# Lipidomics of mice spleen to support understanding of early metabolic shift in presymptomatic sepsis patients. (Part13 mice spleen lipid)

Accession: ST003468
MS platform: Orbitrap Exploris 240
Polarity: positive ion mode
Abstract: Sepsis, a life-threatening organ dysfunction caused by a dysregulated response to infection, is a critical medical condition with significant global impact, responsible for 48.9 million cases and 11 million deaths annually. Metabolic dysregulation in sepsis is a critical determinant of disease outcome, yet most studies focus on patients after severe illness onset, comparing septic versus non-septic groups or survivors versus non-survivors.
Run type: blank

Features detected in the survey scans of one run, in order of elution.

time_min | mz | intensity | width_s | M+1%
18.64 | 673.494 | 8.1e4 | 17 | -
18.64 | 661.495 | 7.2e4 | 59 | -
18.64 | 788.578 | 6.6e4 | 6 | -
18.64 | 569.419 | 6.1e4 | 8 | -
18.64 | 516.374 | 5.6e4 | 24 | -
18.64 | 865.529 | 5.3e4 | 26 | -
18.64 | 447.118 | 5.1e4 | 9 | -
18.66 | 483.409 | 9.4e4 | 276 | -
18.66 | 801.587 | 8.1e4 | 14 | -
18.66 | 585.444 | 6.6e4 | 18 | -
18.66 | 643.820 | 6.0e4 | 10 | -
18.66 | 717.522 | 4.8e4 | 9 | -
18.67 | 521.829 | 6.3e4 | 20 | -
18.67 | 205.086 | 5.6e4 | 12 | -
18.67 | 1188.377 | 5.4e4 | 5 | -
18.67 | 298.347 | 4.8e4 | 24 | -
18.67 | 1021.702 | 4.8e4 | 15 | -
18.68 | 933.694 | 7.8e4 | 36 | -
18.68 | 675.509 | 7.1e4 | 11 | -
18.68 | 543.842 | 6.9e4 | 13 | -
18.68 | 1071.792 | 6.6e4 | 6 | -
18.68 | 553.408 | 5.7e4 | 60 | -
18.68 | 578.437 | 5.7e4 | 16 | -
18.68 | 226.180 | 5.2e4 | 9 | -
18.68 | 609.882 | 5.0e4 | 7 | -
18.69 | 759.228 | 1.4e5 | 272 | -
18.69 | 643.151 | 1.1e5 | 26 | -
18.69 | 836.622 | 8.3e4 | 30 | -
18.69 | 445.346 | 8.2e4 | 155 | -
18.69 | 796.581 | 7.3e4 | 4 | -
18.69 | 861.631 | 7.0e4 | 12 | -
18.69 | 859.629 | 5.7e4 | 6 | -
18.69 | 991.733 | 5.5e4 | 7 | -
18.70 | 372.244 | 1.0e5 | 181 | -
18.70 | 779.246 | 9.6e4 | 12 | -
18.70 | 806.593 | 5.3e4 | 7 | -
18.71 | 839.625 | 1.3e5 | 178 | -
18.71 | 718.530 | 7.3e4 | 10 | -
18.71 | 767.563 | 6.9e4 | 15 | -
18.71 | 1072.794 | 6.2e4 | 11 | -
18.71 | 1130.333 | 5.9e4 | 38 | -
18.71 | 765.062 | 5.9e4 | 11 | -
18.71 | 719.534 | 5.7e4 | 5 | -
18.71 | 300.202 | 5.7e4 | 7 | -
18.71 | 740.881 | 5.5e4 | 11 | -
18.71 | 291.253 | 5.3e4 | 13 | -
18.71 | 595.372 | 4.8e4 | 21 | -
18.72 | 498.452 | 6.9e4 | 197 | -
18.72 | 1101.315 | 6.1e4 | 22 | 80
18.72 | 520.436 | 5.9e4 | 59 | -
18.72 | 755.553 | 5.8e4 | 10 | -
18.72 | 298.082 | 5.4e4 | 5 | -
18.72 | 952.705 | 5.1e4 | 9 | -
18.72 | 498.901 | 4.8e4 | 15 | -
18.73 | 1013.750 | 9.2e4 | 60 | -
18.73 | 279.159 | 7.2e4 | 173 | -
18.73 | 726.532 | 7.2e4 | 7 | -
18.73 | 549.918 | 6.0e4 | 12 | -
18.73 | 851.252 | 5.7e4 | 38 | -
18.73 | 792.088 | 5.7e4 | 13 | -
18.73 | 1159.856 | 5.6e4 | 8 | -
18.73 | 833.606 | 5.6e4 | 9 | -
18.73 | 983.716 | 5.5e4 | 14 | -
18.74 | 746.561 | 8.4e4 | 10 | -
18.74 | 587.868 | 7.0e4 | 20 | -
18.74 | 875.986 | 6.5e4 | 5 | -
18.74 | 1030.762 | 5.4e4 | 5 | -
18.74 | 516.374 | 5.3e4 | 18 | -
18.75 | 786.575 | 8.3e4 | 12 | -
18.75 | 1091.744 | 6.2e4 | 18 | -
18.77 | 631.393 | 7.4e4 | 13 | -
18.78 | 859.627 | 8.4e4 | 7 | -
18.78 | 789.246 | 7.5e4 | 6 | -
18.78 | 782.582 | 7.5e4 | 18 | -
18.78 | 909.555 | 6.4e4 | 35 | -
18.78 | 363.311 | 6.1e4 | 9 | -
18.78 | 757.557 | 6.0e4 | 7 | -
18.78 | 821.604 | 5.7e4 | 12 | -
18.79 | 716.520 | 9.9e4 | 24 | -
18.79 | 760.549 | 9.4e4 | 24 | -
18.79 | 1100.812 | 6.3e4 | 7 | -
18.79 | 665.461 | 6.1e4 | 51 | -
18.79 | 911.664 | 5.7e4 | 5 | -
18.79 | 767.063 | 5.7e4 | 3 | -
18.79 | 862.624 | 5.4e4 | 5 | -
18.79 | 682.515 | 5.2e4 | 10 | -
18.80 | 739.886 | 1.0e5 | 13 | -
18.80 | 914.677 | 7.3e4 | 9 | -
18.80 | 855.971 | 6.6e4 | 24 | -
18.80 | 1159.358 | 5.6e4 | 13 | -
18.80 | 794.582 | 5.2e4 | 5 | -
18.80 | 653.407 | 5.0e4 | 7 | -
18.81 | 760.225 | 1.3e5 | 36 | -
18.81 | 749.548 | 9.0e4 | 25 | -
18.81 | 1042.772 | 7.0e4 | 12 | 76
18.81 | 796.582 | 6.6e4 | 11 | -
18.81 | 714.529 | 6.0e4 | 7 | -
18.81 | 284.910 | 5.3e4 | 5 | -
18.81 | 515.398 | 5.1e4 | 8 | -
18.82 | 701.193 | 1.1e5 | 14 | -
